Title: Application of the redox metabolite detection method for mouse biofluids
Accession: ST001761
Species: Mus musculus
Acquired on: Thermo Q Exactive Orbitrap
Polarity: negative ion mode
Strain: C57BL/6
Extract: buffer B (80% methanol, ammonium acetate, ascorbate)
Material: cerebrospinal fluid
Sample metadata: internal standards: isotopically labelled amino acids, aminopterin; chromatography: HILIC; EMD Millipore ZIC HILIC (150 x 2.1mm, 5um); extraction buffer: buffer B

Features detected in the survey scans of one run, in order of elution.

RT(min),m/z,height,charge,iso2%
9.65,134.865,4.0e4,-,-
9.65,124.991,3.9e4,-,-
9.65,239.140,3.5e4,-,-
9.65,107.067,3.5e4,-,-
9.65,334.992,3.3e4,-,-
9.65,198.005,3.3e4,-,-
9.65,220.147,3.2e4,-,-
9.65,426.938,2.9e4,-,-
9.65,320.063,2.9e4,-,-
9.65,152.989,2.6e4,-,-
9.65,197.958,2.6e4,-,-
9.65,201.041,2.5e4,-,-
9.65,119.035,2.5e4,-,-
9.65,153.092,2.3e4,-,-
9.65,136.863,2.3e4,-,-
9.65,156.030,2.2e4,-,-
9.65,355.031,2.1e4,-,-
9.65,88.988,2.0e4,-,-
9.65,114.936,1.9e4,-,-
9.65,153.031,1.8e4,-,-
9.65,360.888,1.7e4,-,-
9.67,364.991,4.0e4,-,-
9.68,280.006,4.1e4,-,-
9.68,168.028,4.1e4,-,-
9.68,231.060,3.6e4,-,-
9.68,201.004,3.4e4,-,-
9.68,309.174,2.7e4,-,-
9.68,294.135,2.7e4,-,-
9.68,236.015,2.5e4,-,-
9.68,157.051,2.2e4,-,-
9.68,151.056,2.1e4,-,-
9.68,332.062,1.7e4,-,-
9.71,214.034,5.4e4,-,-
9.71,169.087,4.3e4,-,-
9.71,201.113,2.3e4,-,-
9.71,123.009,2.2e4,-,-
9.71,211.134,2.1e4,-,-
9.71,172.970,1.8e4,-,-
9.71,280.236,1.7e4,-,-
9.73,220.936,3.5e4,-,-
9.73,91.040,2.8e4,-,-
9.73,144.028,2.4e4,-,-
9.73,280.207,1.9e4,-,-
9.73,140.035,1.9e4,-,-
9.73,265.957,1.7e4,-,-
9.76,278.001,2.8e4,-,-
9.76,179.989,2.5e4,-,-
9.76,235.067,2.4e4,-,-
9.76,131.071,2.4e4,-,-
9.76,364.053,2.4e4,-,-
9.76,229.035,2.3e4,-,-
9.76,223.077,2.2e4,-,-
9.76,86.025,2.1e4,-,-
9.76,105.056,1.9e4,-,-
9.78,214.049,3.7e4,-,-
9.78,234.026,2.9e4,-,-
9.81,96.977,8.4e4,-,-
9.81,183.103,2.6e4,-,-
9.81,221.182,2.2e4,-,-
9.81,262.153,2.1e4,-,-
9.81,125.036,2.1e4,-,-
9.81,199.134,1.9e4,-,-
9.81,163.113,1.9e4,-,-
9.81,167.038,1.8e4,-,-
9.81,188.955,1.8e4,-,-
9.83,136.040,4.3e4,-,-
9.83,93.019,3.3e4,-,-
9.83,264.987,2.9e4,-,-
9.83,225.186,2.3e4,-,-
9.83,194.005,2.2e4,-,-
9.83,112.999,2.1e4,-,-
9.83,125.900,1.9e4,-,-
9.86,159.023,8.8e4,-,-
9.86,199.015,6.1e4,-,-
9.86,243.015,3.8e4,-,-
9.86,196.999,3.6e4,-,-
9.86,278.052,2.6e4,-,-
9.86,166.999,2.5e4,-,-
9.86,259.921,1.8e4,-,-
9.86,158.976,1.8e4,-,-
9.88,174.088,1.1e5,-,-
9.88,131.083,1.0e5,-,-
9.88,298.914,3.8e4,-,-
9.88,196.070,3.4e4,-,-
9.88,160.025,3.1e4,-,-
9.88,312.915,3.0e4,-,-
9.88,322.078,2.9e4,-,-
9.88,159.066,2.7e4,-,-
9.88,165.997,1.9e4,-,-
9.88,127.999,1.8e4,-,-
9.88,166.015,1.7e4,-,-
9.91,122.968,1.1e5,-,-
9.91,212.002,3.6e4,-,-
9.91,93.019,3.0e4,-,-
9.91,148.962,2.4e4,-,-
9.91,117.056,2.3e4,-,-
9.91,163.077,2.0e4,-,-
9.91,312.902,1.9e4,-,-
9.91,136.975,1.8e4,-,-
9.91,141.056,1.7e4,-,-
